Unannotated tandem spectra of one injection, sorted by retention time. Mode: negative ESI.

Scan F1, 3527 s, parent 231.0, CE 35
mz  Rel. Int.
93.2  7
129.0  5
160.8  7
169.4  13
171.1  10
173.0  7
185.0  44
187.0  32
193.0  5
195.1  23
202.8  12
204.8  6
212.5  64
213.2  100
215.1  62

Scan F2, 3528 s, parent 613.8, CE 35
mz  Rel. Int.
284.2  22
339.1  21
439.4  19
468.0  32
505.0  40
517.0  79
520.4  29
526.4  18
534.9  17
551.7  23
567.3  18
569.6  43
575.6  27
586.0  50
595.4  100
598.6  27
604.0  48
613.6  38

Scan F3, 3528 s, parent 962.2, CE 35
mz  Rel. Int.
651.8  48
679.5  13
775.3  21
915.8  18
917.3  16
936.4  100
941.6  58
944.0  22

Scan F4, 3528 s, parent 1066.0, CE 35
mz  Rel. Int.
699.2  1
806.1  4
852.1  5
906.1  100
1065.6  3
1066.4  3

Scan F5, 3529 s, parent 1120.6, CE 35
mz  Rel. Int.
876.2  100
1036.8  56
1084.9  43
1103.4  51

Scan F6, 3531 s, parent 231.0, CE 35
mz  Rel. Int.
106.1  3
113.0  15
128.8  6
151.3  5
169.2  10
171.2  7
172.1  4
184.0  7
185.1  9
186.9  45
189.3  10
193.2  3
194.9  20
201.1  11
203.1  10
205.0  3
213.0  100
214.2  6

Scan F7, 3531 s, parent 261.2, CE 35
mz  Rel. Int.
193.0  2
215.0  3
216.9  2
243.2  100
245.1  2

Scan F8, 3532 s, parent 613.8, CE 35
mz  Rel. Int.
180.9  7
327.3  18
401.3  5
442.0  10
455.0  7
457.1  7
458.0  9
471.2  8
511.3  21
530.8  17
545.7  22
555.0  9
564.0  15
567.7  18
568.4  13
577.8  16
586.1  13
595.5  100

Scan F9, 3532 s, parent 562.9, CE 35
mz  Rel. Int.
332.9  16
365.2  42
428.2  32
429.2  34
455.5  16
465.5  23
466.3  37
475.1  25
491.2  38
495.4  20
517.0  81
518.9  40
529.6  100
538.0  30
539.4  26
544.5  44
545.4  78
554.2  19

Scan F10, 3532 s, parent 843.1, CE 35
mz  Rel. Int.
598.2  10
730.6  35
746.0  7
758.8  20
770.3  40
773.6  18
797.3  9
812.6  27
824.8  100

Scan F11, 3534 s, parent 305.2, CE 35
mz  Rel. Int.
174.8  6
185.0  1
207.1  1
223.0  1
227.1  8
243.1  9
245.0  2
247.2  2
258.9  2
261.0  4
262.0  2
269.2  11
271.1  1
287.2  100

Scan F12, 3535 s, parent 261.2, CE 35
mz  Rel. Int.
199.2  2
214.8  2
225.2  2
243.1  100
243.8  2
245.2  3

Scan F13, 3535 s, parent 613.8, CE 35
mz  Rel. Int.
206.9  9
241.2  12
311.2  29
511.1  11
519.5  13
525.8  23
538.9  9
560.9  10
562.7  14
567.1  17
568.2  26
569.1  35
571.3  13
595.7  100
611.0  28
613.8  9

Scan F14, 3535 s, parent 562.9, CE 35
mz  Rel. Int.
212.2  18
233.0  25
443.3  31
466.5  39
471.1  39
480.3  25
491.1  59
504.1  23
516.9  16
518.3  55
526.3  18
529.2  19
534.4  34
542.1  20
544.6  100
545.3  48
547.9  31
562.8  26

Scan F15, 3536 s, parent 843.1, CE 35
mz  Rel. Int.
539.3  8
706.6  30
778.7  100
797.0  39
812.3  19

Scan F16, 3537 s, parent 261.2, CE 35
mz  Rel. Int.
217.1  2
225.2  1
243.1  100
245.3  2

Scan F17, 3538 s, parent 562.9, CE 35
mz  Rel. Int.
263.0  44
307.2  30
382.5  64
441.3  64
466.7  21
503.1  12
506.9  35
515.8  14
517.7  15
519.5  43
527.2  25
534.1  100
535.1  32
544.2  29
545.2  54
554.7  45

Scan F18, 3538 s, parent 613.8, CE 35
mz  Rel. Int.
327.3  6
468.1  16
497.0  16
517.1  26
527.6  6
533.3  7
535.1  15
536.2  7
540.1  21
548.3  13
549.0  9
567.1  100
570.1  30
578.4  15
581.1  12
586.0  17
587.3  5
595.8  73

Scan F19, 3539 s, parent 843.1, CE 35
mz  Rel. Int.
469.4  19
494.1  17
513.1  47
568.2  9
579.9  38
651.2  6
774.8  8
781.6  30
798.6  17
810.7  8
813.3  13
815.1  39
824.4  100
825.2  41
829.8  60
842.8  15

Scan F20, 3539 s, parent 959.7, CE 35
mz  Rel. Int.
739.6  23
740.6  78
776.6  40
799.3  31
806.9  100
866.1  65
903.7  51
944.4  96
959.5  80

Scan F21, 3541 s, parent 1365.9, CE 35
mz  Rel. Int.
1153.3  100

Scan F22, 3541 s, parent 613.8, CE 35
mz  Rel. Int.
203.1  28
358.2  25
443.2  15
457.0  51
487.9  17
491.5  27
497.3  29
518.1  35
542.0  20
546.4  19
572.1  28
577.9  15
581.5  100
585.7  15
586.5  67
592.8  38
593.8  15
596.0  32

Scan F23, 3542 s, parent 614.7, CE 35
mz  Rel. Int.
275.0  44
290.2  32
343.2  38
415.8  30
456.1  27
523.4  11
524.4  13
528.1  29
547.1  13
569.0  100
571.0  27
577.0  28
579.1  24
592.4  25
593.6  12
596.3  48
597.0  42
605.0  24

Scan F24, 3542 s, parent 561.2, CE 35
mz  Rel. Int.
276.1  18
280.1  16
302.9  14
412.9  24
417.0  18
432.0  36
466.4  23
487.2  33
498.7  37
514.4  24
515.1  34
516.2  26
517.4  60
519.2  46
522.9  20
534.8  18
542.9  100
543.6  16

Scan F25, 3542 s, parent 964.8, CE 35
mz  Rel. Int.
762.9  47
778.8  20
849.6  29
946.4  87
956.7  45
965.2  100

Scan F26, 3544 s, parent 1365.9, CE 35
mz  Rel. Int.
1282.0  100

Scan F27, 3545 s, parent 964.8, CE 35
mz  Rel. Int.
590.3  56
879.2  100
896.8  35
936.6  50
946.3  46

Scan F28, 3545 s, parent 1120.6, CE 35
mz  Rel. Int.
893.7  100
1013.2  48
1076.6  33
1089.8  36

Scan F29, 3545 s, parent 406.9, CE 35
mz  Rel. Int.
151.8  2
195.0  2
222.2  2
270.0  4
275.0  2
293.0  13
309.2  2
310.9  100
312.0  3
360.1  3
361.3  8
363.2  5
370.3  4
371.2  8
377.8  8
388.9  34
389.5  16
398.5  5

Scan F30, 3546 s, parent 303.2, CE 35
mz  Rel. Int.
243.1  1
257.0  2
258.9  1
267.2  16
269.3  3
285.2  100
285.8  1

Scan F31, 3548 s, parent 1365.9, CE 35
mz  Rel. Int.
1205.8  100

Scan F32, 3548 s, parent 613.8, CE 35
mz  Rel. Int.
197.0  17
415.0  47
456.5  17
517.3  22
526.2  14
537.7  36
551.0  14
555.6  12
567.1  20
570.2  16
577.5  30
582.4  35
591.6  56
595.0  23
595.6  19
596.2  33
604.4  100
610.9  77

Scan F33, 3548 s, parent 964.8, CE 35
mz  Rel. Int.
894.2  100
919.2  56
921.5  43
944.6  42
946.2  34
947.3  11
957.0  42
964.6  91

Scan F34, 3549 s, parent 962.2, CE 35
mz  Rel. Int.
663.1  47
837.7  100
909.2  16
940.8  13
944.1  10
954.8  13

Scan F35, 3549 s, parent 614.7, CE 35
mz  Rel. Int.
325.4  48
336.3  32
371.0  36
390.2  36
400.7  28
428.3  15
534.9  49
568.0  46
570.1  23
571.3  12
577.3  41
578.2  11
585.3  41
586.7  23
594.8  35
596.1  100
597.5  33
604.9  52

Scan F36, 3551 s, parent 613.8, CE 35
mz  Rel. Int.
337.9  41
451.5  41
516.1  32
517.1  36
541.5  83
553.1  61
567.4  82
568.0  75
568.7  52
572.4  45
578.0  27
582.2  38
585.7  39
590.2  39
595.6  90
596.5  63
605.5  35
613.6  100

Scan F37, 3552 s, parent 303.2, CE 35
mz  Rel. Int.
209.3  2
241.3  2
256.9  1
259.2  1
267.2  14
269.1  1
285.2  100
286.3  1
287.4  3

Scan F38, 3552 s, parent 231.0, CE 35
mz  Rel. Int.
151.2  5
169.1  13
184.1  3
184.9  25
187.0  33
192.6  46
195.0  15
211.2  6
212.1  5
213.0  100
216.1  3
220.3  5

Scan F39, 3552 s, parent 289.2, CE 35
mz  Rel. Int.
92.6  1
146.9  1
175.0  3
193.0  2
202.9  2
227.1  2
241.3  2
244.0  3
245.2  2
246.9  3
247.9  2
261.1  2
271.2  100
273.2  3

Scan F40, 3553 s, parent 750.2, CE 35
mz  Rel. Int.
576.9  11
594.1  8
620.8  14
640.1  13
641.2  9
677.0  42
679.8  19
688.8  11
697.3  16
700.0  4
701.8  10
703.2  19
711.9  9
718.0  6
731.8  100
733.3  28
734.1  7

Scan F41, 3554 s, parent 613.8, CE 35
mz  Rel. Int.
185.1  21
450.4  12
474.8  31
517.1  11
524.2  32
539.3  76
566.7  19
568.1  31
569.4  27
570.7  18
575.2  15
576.9  25
581.4  14
592.3  23
593.8  34
595.1  100
599.1  23
614.2  15

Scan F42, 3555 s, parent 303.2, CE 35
mz  Rel. Int.
241.4  2
257.1  3
259.0  1
267.2  19
269.2  3
285.2  100

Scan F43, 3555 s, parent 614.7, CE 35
mz  Rel. Int.
395.5  8
400.3  22
423.9  46
441.1  10
480.2  19
495.2  23
518.0  15
524.0  24
547.0  12
568.4  100
570.2  53
582.8  9
585.0  34
587.2  8
591.9  56
596.1  59
596.8  13
614.8  34

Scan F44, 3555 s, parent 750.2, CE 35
mz  Rel. Int.
355.3  20
495.4  48
640.0  15
661.7  15
683.0  62
685.1  40
692.0  60
697.5  15
714.2  30
719.6  89
722.8  9
731.4  100
732.1  47
732.7  17

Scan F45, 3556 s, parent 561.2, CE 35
mz  Rel. Int.
277.0  22
373.8  26
410.0  24
413.2  20
423.0  17
447.0  68
489.6  29
494.0  28
498.5  48
502.8  100
515.3  63
518.0  14
521.2  34
524.9  50
525.5  37
533.4  49
543.4  87
551.9  27

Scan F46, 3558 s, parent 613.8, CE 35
mz  Rel. Int.
235.2  28
325.1  26
407.1  22
496.2  23
504.8  37
507.6  78
508.3  26
512.2  24
517.4  25
524.0  57
534.3  93
536.7  100
542.2  38
546.1  60
569.6  29
594.8  47
595.7  78
596.3  65

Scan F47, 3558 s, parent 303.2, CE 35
mz  Rel. Int.
241.2  2
257.0  1
258.8  1
267.2  16
269.2  3
285.2  100

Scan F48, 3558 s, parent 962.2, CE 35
mz  Rel. Int.
594.4  9
825.6  18
899.3  100
917.2  12
933.3  12

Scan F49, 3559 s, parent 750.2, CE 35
mz  Rel. Int.
670.6  17
688.3  13
703.6  55
721.0  6
732.3  100
733.4  18
734.8  56

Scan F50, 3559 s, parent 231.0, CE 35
mz  Rel. Int.
93.1  8
123.0  6
131.1  17
137.0  16
146.8  6
151.3  12
169.1  29
181.1  8
185.0  5
187.0  50
195.0  7
202.9  11
211.1  17
213.1  100
214.1  7
215.2  14

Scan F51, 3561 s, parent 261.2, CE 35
mz  Rel. Int.
214.9  1
217.1  1
243.1  100
245.1  6

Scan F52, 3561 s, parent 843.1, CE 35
mz  Rel. Int.
378.9  12
472.7  21
495.0  14
513.4  19
547.9  22
625.1  100
706.9  13
745.2  9
755.2  10
775.3  20
777.8  11
787.2  8
796.6  12
797.2  37
824.2  15
825.0  39
827.8  58
835.5  81

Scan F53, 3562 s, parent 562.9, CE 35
mz  Rel. Int.
217.7  6
377.3  9
383.0  7
412.3  5
413.4  6
449.2  6
472.4  7
494.8  7
501.1  6
516.9  100
517.7  7
519.2  10
520.1  8
526.8  46
544.2  27
545.1  22
546.6  6
563.3  16

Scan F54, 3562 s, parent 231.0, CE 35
mz  Rel. Int.
139.1  3
162.9  4
171.1  14
184.9  41
186.1  6
187.2  12
195.0  6
197.0  4
197.9  4
211.8  7
213.1  100
215.0  3
216.1  3
231.1  8

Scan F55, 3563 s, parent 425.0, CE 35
mz  Rel. Int.
149.0  7
267.3  16
297.3  5
326.5  6
329.3  13
339.2  8
357.1  8
357.8  6
360.8  6
366.4  8
378.8  100
379.5  5
380.6  14
381.5  19
389.0  37
396.3  13
406.9  45
407.5  14

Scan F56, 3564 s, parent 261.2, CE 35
mz  Rel. Int.
215.1  1
217.0  2
233.1  1
243.1  100
243.8  1
245.3  2

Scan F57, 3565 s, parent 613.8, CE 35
mz  Rel. Int.
206.1  25
385.1  17
460.0  23
481.1  16
497.3  33
512.0  74
517.3  52
529.1  17
539.6  18
551.9  34
567.2  71
576.5  18
583.5  48
590.0  20
595.1  100
595.8  23
596.6  24
610.9  65

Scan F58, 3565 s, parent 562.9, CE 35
mz  Rel. Int.
217.9  12
234.9  27
255.3  19
448.9  32
467.3  33
471.2  13
473.5  34
499.0  12
503.7  14
516.3  16
517.1  61
518.1  13
518.8  50
523.8  30
544.6  100
545.9  21
548.8  50
562.9  46

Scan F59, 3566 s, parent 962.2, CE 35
mz  Rel. Int.
581.4  54
733.9  24
890.8  38
912.1  100
916.0  51
928.6  18
933.1  40
935.8  26
942.9  43
943.9  63
944.8  80

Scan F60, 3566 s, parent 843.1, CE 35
mz  Rel. Int.
607.2  31
647.5  41
689.9  38
732.6  100
746.4  37
797.7  62
800.7  39
820.5  15
824.4  24

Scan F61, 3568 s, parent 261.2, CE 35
mz  Rel. Int.
214.9  1
217.1  2
243.1  100
245.2  3

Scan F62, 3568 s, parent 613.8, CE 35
mz  Rel. Int.
210.9  18
498.4  40
500.5  68
515.5  62
526.5  19
531.2  22
541.6  36
549.8  23
565.0  34
566.3  32
567.3  48
568.0  74
576.1  51
578.2  26
593.2  67
595.1  100
596.6  53
604.7  19

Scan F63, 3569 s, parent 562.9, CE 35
mz  Rel. Int.
231.1  15
327.5  15
342.4  24
391.0  10
417.1  16
431.2  45
443.5  24
458.8  22
478.1  9
494.1  15
495.2  12
517.2  36
526.1  10
527.1  18
544.4  100
545.4  70
548.2  20
553.6  54

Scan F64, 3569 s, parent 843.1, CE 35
mz  Rel. Int.
558.3  19
613.0  44
700.7  75
727.0  44
782.3  77
796.6  56
798.4  34
801.7  22
823.9  25
826.0  22
827.3  100
833.1  56
843.4  71

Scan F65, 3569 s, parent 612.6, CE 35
mz  Rel. Int.
441.2  23
455.2  57
489.2  64
495.9  65
512.2  64
537.0  48
543.9  52
544.6  37
554.2  41
566.1  38
569.1  40
575.1  32
576.2  80
580.0  33
589.3  12
592.4  37
595.3  100
597.2  34

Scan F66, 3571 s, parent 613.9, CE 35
mz  Rel. Int.
223.8  9
324.1  40
325.2  9
337.1  17
427.5  9
469.8  15
471.1  8
475.0  9
499.9  11
529.1  37
545.7  38
567.8  54
570.8  17
582.9  9
591.9  28
595.4  100
596.8  45
604.7  18

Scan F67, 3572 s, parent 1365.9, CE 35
mz  Rel. Int.
547.4  76
1104.0  28
1206.1  29
1225.9  100
1347.8  66

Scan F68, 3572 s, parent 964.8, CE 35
mz  Rel. Int.
822.9  37
867.7  20
892.5  18
901.2  32
917.9  33
945.8  25
946.8  75
956.4  100

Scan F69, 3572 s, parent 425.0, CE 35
mz  Rel. Int.
241.1  17
295.4  41
297.1  14
323.3  13
341.0  14
342.3  15
349.2  16
351.2  14
357.0  16
367.0  21
379.2  100
381.0  84
386.2  25
388.1  41
397.3  25
406.3  79
407.2  98
409.0  14

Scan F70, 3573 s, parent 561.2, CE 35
mz  Rel. Int.
315.9  13
355.2  22
419.0  24
443.0  16
465.6  20
473.0  18
493.2  31
498.0  12
498.9  89
501.3  14
514.2  54
515.3  80
517.3  25
518.1  29
525.3  100
533.8  17
542.7  91
543.4  72

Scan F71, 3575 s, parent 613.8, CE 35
mz  Rel. Int.
343.4  11
413.2  23
421.3  17
480.4  19
525.4  10
553.7  9
565.0  29
566.7  21
572.3  25
577.3  29
578.4  12
585.1  7
586.6  18
588.8  19
593.4  14
595.1  100
596.0  36
610.8  34

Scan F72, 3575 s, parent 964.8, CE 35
mz  Rel. Int.
293.2  20
440.2  37
864.1  29
923.1  100
939.7  9
945.9  37
947.4  58
950.6  11
964.5  67

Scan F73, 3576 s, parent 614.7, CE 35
mz  Rel. Int.
223.1  60
300.2  89
335.2  100
342.9  90
436.6  37
453.0  68
460.4  48
502.3  41
514.3  38
521.0  55
522.4  72
562.0  71
571.1  40
592.4  81
593.2  66
596.3  38
598.0  50
606.2  46

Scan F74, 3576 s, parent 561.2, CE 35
mz  Rel. Int.
261.3  19
289.0  14
303.3  33
333.1  19
341.4  9
344.1  22
365.0  21
465.7  23
470.9  22
472.0  17
498.0  27
500.2  45
513.7  75
515.0  100
516.0  34
517.5  41
525.4  30
543.6  51

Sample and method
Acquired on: LTQ-FT (Thermo Fisher Scientific)
Run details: blank or medium control
Title: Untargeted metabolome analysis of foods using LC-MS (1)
